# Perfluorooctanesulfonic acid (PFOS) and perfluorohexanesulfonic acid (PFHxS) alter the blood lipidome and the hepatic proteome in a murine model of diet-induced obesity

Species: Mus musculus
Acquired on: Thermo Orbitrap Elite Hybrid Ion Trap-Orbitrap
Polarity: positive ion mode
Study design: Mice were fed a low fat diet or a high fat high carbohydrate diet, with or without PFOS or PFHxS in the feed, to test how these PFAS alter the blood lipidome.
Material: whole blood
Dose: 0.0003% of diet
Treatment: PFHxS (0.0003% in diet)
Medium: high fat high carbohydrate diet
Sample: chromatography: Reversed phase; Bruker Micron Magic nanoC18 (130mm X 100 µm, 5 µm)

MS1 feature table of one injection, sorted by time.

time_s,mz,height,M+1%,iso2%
803,452.870,2.8e3,-,-
803,454.867,1.9e3,-,-
803,449.121,7.5e2,-,-
807,391.284,1.4e3,-,-
838,588.855,6.8e2,-,-
844,923.816,1.4e3,-,-
845,821.821,7.1e2,-,-
847,356.073,1.8e3,-,-
851,392.288,7.0e2,-,-
853,452.870,2.5e3,-,-
853,450.873,1.4e3,-,-
854,430.888,7.8e3,-,-
854,432.885,5.5e3,-,-
854,428.891,3.8e3,-,-
854,844.795,7.0e2,-,-
858,606.825,6.5e2,-,-
863,866.801,7.1e2,-,-
864,436.879,7.8e2,-,-
864,743.194,6.5e2,-,-
866,407.096,9.0e2,-,-
866,469.329,7.1e2,-,-
868,430.888,9.0e3,-,-
868,432.885,6.9e3,-,-
868,428.891,4.6e3,-,-
868,452.870,3.7e3,-,-
868,434.882,3.2e3,-,-
868,454.867,2.8e3,-,-
868,450.873,1.8e3,-,-
870,540.160,7.6e2,-,-
872,522.113,7.0e2,-,-
875,724.831,7.0e2,-,-
879,450.873,9.9e2,-,-
881,391.284,1.3e3,-,-
890,434.882,1.8e3,-,-
890,454.867,1.5e3,-,-
890,452.870,1.3e3,-,-
908,838.779,6.8e2,-,-
913,430.888,6.5e3,-,-
913,432.885,5.2e3,-,-
913,428.891,3.1e3,-,-
